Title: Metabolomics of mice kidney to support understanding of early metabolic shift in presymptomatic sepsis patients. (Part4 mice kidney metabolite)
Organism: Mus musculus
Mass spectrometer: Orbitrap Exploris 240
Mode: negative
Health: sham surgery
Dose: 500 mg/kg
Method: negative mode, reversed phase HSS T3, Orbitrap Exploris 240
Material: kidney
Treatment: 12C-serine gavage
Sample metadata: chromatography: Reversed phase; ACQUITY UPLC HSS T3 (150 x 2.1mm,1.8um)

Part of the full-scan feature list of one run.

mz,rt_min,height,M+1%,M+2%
224.896,0.11,6.7e4,-,-
228.846,0.11,6.5e4,-,-
328.894,0.11,5.6e4,-,-
199.805,0.12,7.7e4,-,-
163.847,0.15,2.6e5,-,-
197.808,0.15,1.4e5,-,-
195.811,0.15,1.3e5,-,-
148.879,0.15,9.2e4,-,-
257.819,0.15,6.2e4,-,-
184.957,0.15,5.8e4,-,-
169.834,0.15,5.3e4,-,-
161.850,0.16,2.4e5,-,-
209.834,0.16,1.9e5,-,-
123.878,0.16,1.0e5,-,-
165.844,0.16,9.2e4,-,-
169.925,0.17,8.5e4,-,-
102.949,0.18,2.6e5,-,-
213.915,0.18,1.5e5,-,-
238.875,0.18,9.5e4,-,-
219.863,0.20,1.5e5,-,-
129.867,0.20,1.5e5,-,-
189.871,0.20,1.2e5,-,-
213.873,0.20,8.8e4,-,-
122.894,0.20,6.2e4,-,-
242.887,0.20,5.1e4,-,-
167.928,0.22,2.5e5,-,-
187.874,0.22,1.8e5,-,-
143.884,0.22,9.2e4,-,-
153.913,0.23,2.1e5,-,-
233.931,0.23,1.6e5,-,-
143.935,0.23,1.6e5,-,-
133.907,0.23,1.3e5,-,-
91.912,0.23,1.2e5,-,-
145.881,0.23,7.3e4,-,-
236.930,0.25,1.2e5,-,-
159.869,0.26,1.2e5,-,-
197.940,0.26,1.1e5,-,-
656.715,0.27,3.0e5,26,14
121.913,0.27,6.5e4,-,-
298.835,0.27,6.0e4,-,-
147.939,0.27,5.2e4,-,-
170.941,0.28,3.3e5,-,-
307.856,0.28,2.2e5,-,-
154.947,0.28,1.7e5,-,-
196.941,0.28,1.1e5,-,-
453.786,0.28,8.1e4,-,-
232.932,0.28,7.0e4,-,-
262.858,0.28,5.3e4,-,-
334.880,0.28,5.2e4,-,-
98.907,0.29,3.2e5,-,-
304.869,0.29,2.8e5,-,-
511.792,0.29,2.7e5,27,8
101.941,0.29,2.2e5,-,-
494.790,0.29,1.3e5,28,68
362.875,0.29,1.0e5,22,-
349.868,0.29,1.0e5,-,-
611.718,0.29,8.6e4,32,27
188.933,0.29,8.2e4,-,-
199.936,0.29,7.2e4,-,-
654.719,0.29,6.8e4,33,-
346.865,0.29,6.3e4,-,-
100.904,0.29,6.3e4,-,-
316.870,0.29,6.2e4,-,-
189.932,0.29,6.0e4,-,-
104.929,0.29,5.3e4,-,-
348.859,0.30,2.8e5,-,-
465.787,0.30,2.5e5,28,15
102.934,0.30,1.4e5,-,-
461.795,0.30,1.4e5,-,-
463.794,0.30,1.2e5,26,-
338.859,0.30,1.2e5,-,-
274.859,0.30,1.2e5,14,-
150.983,0.30,8.0e4,-,-
148.919,0.30,6.7e4,-,-
178.880,0.30,6.6e4,-,-
188.941,0.30,6.1e4,-,-
500.784,0.30,5.6e4,-,-
263.866,0.30,5.4e4,-,-
142.947,0.30,5.1e4,-,-
308.864,0.32,1.4e5,-,-
498.785,0.32,9.9e4,-,-
200.933,0.32,7.2e4,-,-
192.929,0.32,6.3e4,-,-
180.900,0.33,3.1e5,-,-
326.830,0.33,2.2e5,-,-
136.910,0.33,2.2e5,-,-
144.943,0.33,1.5e5,-,-
170.871,0.33,1.3e5,-,-
126.881,0.33,1.3e5,-,-
416.796,0.33,1.0e5,19,-
182.897,0.33,1.0e5,-,-
100.905,0.33,9.7e4,-,-
128.878,0.33,8.4e4,-,-
554.719,0.33,8.1e4,21,50
138.907,0.33,6.9e4,-,-
334.864,0.33,6.8e4,-,-
482.790,0.33,6.2e4,-,-
335.862,0.33,6.2e4,-,-
484.789,0.33,5.9e4,-,-
328.827,0.33,5.6e4,-,-
157.872,0.34,4.1e5,-,-
136.863,0.34,3.8e5,-,-
344.866,0.34,2.6e5,14,-
334.838,0.34,1.2e5,16,-
232.764,0.34,1.1e5,-,-
172.868,0.34,8.7e4,-,-
234.761,0.34,8.6e4,-,-
210.885,0.34,7.0e4,-,-
230.766,0.34,6.8e4,-,-
197.890,0.34,5.1e4,-,-
138.860,0.41,6.3e4,-,-
100.934,0.52,1.8e5,-,-
252.916,0.52,7.7e4,-,-
158.908,0.52,6.3e4,-,-
68.996,0.60,3.3e5,-,-
315.864,0.61,1.0e5,-,-
85.947,0.61,5.7e4,-,-
68.996,0.67,3.6e5,-,-
143.884,0.71,1.0e5,-,-
189.871,0.73,1.4e5,-,-
89.024,0.75,3.6e5,-,-
148.879,0.75,9.4e4,-,-
226.900,0.75,7.3e4,-,-
199.899,0.77,2.1e5,-,-
123.878,0.77,9.9e4,-,-
352.853,0.77,7.5e4,-,-
223.902,0.81,1.3e5,-,-
187.874,0.83,2.1e5,-,-
165.844,0.83,6.5e4,-,-
219.863,0.84,1.9e5,-,-
123.902,0.84,1.8e5,-,-
129.867,0.84,1.6e5,-,-
238.875,0.84,1.3e5,-,-
213.873,0.84,1.1e5,-,-
293.885,0.84,9.7e4,-,-
248.904,0.84,9.7e4,-,-
275.919,0.84,8.0e4,-,-
103.920,0.84,5.9e4,-,-
68.996,0.86,3.8e5,-,-
161.850,0.87,2.0e5,-,-
163.847,0.87,2.0e5,-,-
197.808,0.87,9.7e4,-,-
265.890,0.87,8.5e4,-,-
173.926,0.87,7.2e4,-,-
145.881,0.87,6.6e4,-,-
242.887,0.87,6.4e4,-,-
155.910,0.87,6.2e4,-,-
171.879,0.87,5.5e4,-,-
89.024,0.88,4.0e5,-,-
169.907,0.92,7.2e4,-,-
160.842,0.94,2.2e5,-,-
162.839,0.94,2.1e5,-,-
334.838,0.94,1.0e5,14,35
187.861,0.94,6.3e4,-,-
183.848,0.94,5.1e4,-,-
195.811,0.95,6.9e4,-,-
164.836,0.95,6.2e4,-,-
257.819,0.95,6.0e4,-,-
210.884,0.95,5.9e4,-,-
283.856,0.96,5.8e4,-,-
209.834,0.97,1.6e5,-,-
255.822,0.97,6.3e4,-,-
228.846,0.97,6.3e4,-,-
123.902,0.99,1.5e5,-,-
230.843,0.99,5.8e4,-,-
210.879,0.99,5.2e4,-,-
220.909,1.00,8.7e4,-,-
157.863,1.00,5.9e4,-,-
296.877,1.01,7.1e4,-,-
85.947,1.01,6.6e4,-,-
402.917,1.02,4.2e5,33,31
304.871,1.02,3.6e5,18,56
131.984,1.02,3.1e5,-,-
302.874,1.02,3.0e5,15,-
163.941,1.02,2.9e5,-,-
312.903,1.02,2.4e5,-,-
386.939,1.02,2.2e5,-,-
418.893,1.02,2.1e5,20,31
129.936,1.02,2.0e5,-,-
314.900,1.02,2.0e5,-,-
179.936,1.02,1.8e5,-,-
178.949,1.02,1.6e5,-,-
320.886,1.02,1.6e5,-,-
275.906,1.02,1.5e5,-,-
289.949,1.02,1.4e5,23,22
434.867,1.02,1.4e5,-,-
516.897,1.02,1.3e5,42,47
532.874,1.02,1.2e5,36,47
316.898,1.02,1.1e5,-,-
110.943,1.02,1.1e5,-,-
274.879,1.02,1.1e5,-,-
325.881,1.02,1.1e5,-,-
340.946,1.02,1.0e5,31,-
388.936,1.02,1.0e5,-,-
154.933,1.02,9.9e4,-,-
276.876,1.02,9.7e4,-,-
387.940,1.02,9.5e4,-,-
303.913,1.02,9.4e4,-,-
102.989,1.02,9.2e4,-,-
244.964,1.02,8.4e4,-,-
284.908,1.02,7.7e4,-,-
548.849,1.02,7.4e4,40,44
262.930,1.02,6.9e4,-,-
205.936,1.02,6.4e4,-,-
102.911,1.02,6.1e4,-,-
307.907,1.02,6.1e4,-,-
268.913,1.02,6.0e4,-,-
308.866,1.02,5.9e4,-,-
156.930,1.02,5.4e4,-,-
117.936,1.02,5.4e4,-,-
308.906,1.02,5.1e4,-,-
144.904,1.03,9.0e4,-,-
188.894,1.03,6.0e4,-,-
278.874,1.03,5.3e4,-,-
136.872,1.04,2.2e5,-,-
294.880,1.04,1.4e5,32,-
180.862,1.04,9.2e4,-,-
625.186,1.05,2.9e5,-,-
161.093,1.07,3.1e5,-,-
259.022,1.07,9.0e4,-,-
121.913,1.08,2.9e5,-,-
226.966,1.08,1.5e5,-,-
241.059,1.08,1.4e5,-,-
258.916,1.08,1.2e5,-,-
394.890,1.08,1.1e5,-,-
198.918,1.09,4.2e5,-,-
176.936,1.09,3.2e5,-,-
232.902,1.09,3.0e5,-,-
284.916,1.09,2.8e5,-,-
344.854,1.09,2.5e5,-,-
98.974,1.09,1.3e5,-,-
328.880,1.09,1.3e5,-,-
84.991,1.09,1.1e5,-,-
420.849,1.09,6.0e4,-,-
194.946,1.10,2.0e5,-,-
258.038,1.10,1.2e5,-,-
276.972,1.11,4.3e5,-,-
118.931,1.11,4.2e5,-,-
132.946,1.11,3.1e5,-,-
120.013,1.12,4.4e5,-,-
96.960,1.12,3.2e5,-,-
161.850,1.12,3.0e5,-,-
201.071,1.12,1.9e5,-,-
261.023,1.12,1.2e5,-,-
216.135,1.12,1.2e5,-,-
203.087,1.12,1.0e5,-,-
183.963,1.13,4.1e5,-,-
243.966,1.13,3.8e5,-,-
307.151,1.13,3.7e5,-,-
163.847,1.13,3.5e5,-,-
125.873,1.13,3.2e5,-,-
209.834,1.13,2.9e5,-,-
191.995,1.13,2.9e5,-,-
340.032,1.13,2.9e5,-,-
127.870,1.13,1.8e5,-,-
165.844,1.13,1.1e5,-,-
88.040,1.14,3.5e5,-,-
257.982,1.14,3.5e5,-,-
79.957,1.14,2.1e5,-,-
115.004,1.14,1.8e5,-,-
296.021,1.14,1.5e5,-,-
300.049,1.14,1.1e5,-,-
114.020,1.14,9.8e4,-,-
138.860,1.14,8.7e4,-,-
203.074,1.14,8.5e4,-,-
146.962,1.14,8.5e4,-,-
387.078,1.15,4.0e5,-,-
72.993,1.15,4.0e5,-,-
101.024,1.15,3.8e5,-,-
133.014,1.15,3.5e5,-,-
178.815,1.15,3.1e5,-,-
157.014,1.15,2.4e5,-,-
163.025,1.15,2.2e5,-,-
71.014,1.15,2.2e5,-,-
191.067,1.15,2.1e5,-,-
176.817,1.15,2.0e5,-,-
147.030,1.15,1.5e5,-,-
85.030,1.15,1.5e5,-,-
215.869,1.15,1.4e5,-,-
255.822,1.15,1.1e5,-,-
257.819,1.15,1.0e5,-,-
310.941,1.15,7.1e4,-,-
186.934,1.17,4.3e5,-,-
229.012,1.17,2.9e5,-,-
142.944,1.17,2.5e5,-,-
129.936,1.17,2.3e5,-,-
214.049,1.17,1.8e5,-,-
168.981,1.17,1.6e5,-,-
251.913,1.17,1.5e5,-,-
218.078,1.17,1.2e5,-,-
210.910,1.17,1.0e5,-,-
85.947,1.17,1.0e5,-,-
159.947,1.17,5.5e4,-,-
217.120,1.18,1.6e5,-,-
177.913,1.18,1.5e5,-,-
221.903,1.18,1.2e5,-,-
158.931,1.18,9.8e4,-,-
217.866,1.18,8.7e4,-,-
241.002,1.18,7.2e4,-,-
222.992,1.18,5.9e4,-,-
274.974,1.18,5.8e4,-,-
116.035,1.18,5.8e4,-,-
246.146,1.18,5.7e4,-,-
99.926,1.18,5.6e4,-,-
142.937,1.18,5.1e4,-,-
289.974,1.19,2.4e5,-,-
307.115,1.19,1.7e5,-,-
266.088,1.19,9.0e4,-,-
127.051,1.19,7.7e4,-,-
258.979,1.20,2.6e5,-,-
159.030,1.20,1.2e5,-,-
299.919,1.20,1.1e5,-,-
236.078,1.20,5.9e4,-,-
235.942,1.21,1.9e5,-,-
91.004,1.21,1.2e5,-,-
156.078,1.21,1.0e5,-,-
119.054,1.21,9.0e4,-,-
189.052,1.22,2.7e5,-,-
302.101,1.22,2.5e5,-,-
129.019,1.22,1.9e5,-,-
293.049,1.22,1.9e5,-,-
205.035,1.22,1.8e5,-,-
253.057,1.22,1.5e5,-,-
147.043,1.22,1.3e5,-,-
242.080,1.22,1.0e5,-,-
274.141,1.22,1.0e5,-,-
397.080,1.22,1.0e5,-,-
171.041,1.22,9.7e4,-,-
168.028,1.22,9.7e4,-,-
253.979,1.22,8.8e4,-,-
203.937,1.22,7.1e4,-,-
138.971,1.22,6.0e4,-,-
245.971,1.23,4.2e5,-,-
347.018,1.23,4.2e5,-,-
71.014,1.23,3.8e5,-,-
315.081,1.23,3.5e5,-,-
286.974,1.23,3.3e5,-,-
300.040,1.23,2.9e5,-,-
366.109,1.23,2.8e5,-,-
253.050,1.23,2.7e5,-,-
161.046,1.23,2.1e5,-,-
295.065,1.23,2.0e5,-,-
346.010,1.23,2.0e5,-,-
352.094,1.23,1.9e5,-,-
380.088,1.23,1.5e5,-,-
246.073,1.23,1.5e5,-,-
331.056,1.23,1.4e5,-,-
291.049,1.23,1.0e5,-,-
183.971,1.23,7.2e4,-,-
201.981,1.23,7.1e4,-,-
155.937,1.23,5.6e4,-,-
143.035,1.24,1.7e5,-,-
214.034,1.24,8.4e4,-,-
253.032,1.24,7.4e4,-,-
319.984,1.24,7.3e4,-,-
443.121,1.24,6.8e4,-,-
100.934,1.24,6.3e4,-,-
187.038,1.25,3.9e5,-,-
232.094,1.25,3.9e5,-,-
275.054,1.25,2.8e5,-,-
116.929,1.25,2.1e5,-,-
399.132,1.25,1.9e5,-,-
75.009,1.25,1.6e5,-,-
229.047,1.25,1.5e5,-,-
428.145,1.25,1.4e5,-,-
247.058,1.25,1.1e5,-,-
277.051,1.25,7.4e4,-,-
317.109,1.25,5.7e4,-,-
300.130,1.26,2.5e5,-,-
384.076,1.26,2.0e5,-,-
298.115,1.26,1.8e5,-,-
396.199,1.26,1.2e5,-,-
338.114,1.26,1.1e5,-,-
140.984,1.26,9.3e4,-,-
239.077,1.26,8.9e4,-,-
95.935,1.26,7.5e4,-,-
96.970,1.28,3.3e5,-,-
227.077,1.28,2.1e5,-,-
225.099,1.28,1.4e5,-,-
321.131,1.28,1.3e5,-,-
104.035,1.28,1.0e5,-,-
163.061,1.28,8.9e4,-,-
339.026,1.28,8.2e4,-,-
279.005,1.28,7.5e4,-,-
357.077,1.28,7.1e4,-,-
308.099,1.29,1.8e5,32,-
162.077,1.29,8.0e4,-,-
116.035,1.30,6.6e4,-,-
209.067,1.31,3.2e5,-,-
203.068,1.31,3.2e5,8,-
142.999,1.31,3.1e5,-,-
87.009,1.31,2.2e5,-,-
323.059,1.31,2.1e5,-,-
164.039,1.31,1.8e5,-,-
270.989,1.31,1.7e5,-,-
161.057,1.31,1.2e5,-,-
115.004,1.31,1.0e5,-,-
178.978,1.32,3.5e5,-,-
216.994,1.32,2.6e5,-,-
74.025,1.32,2.5e5,-,-
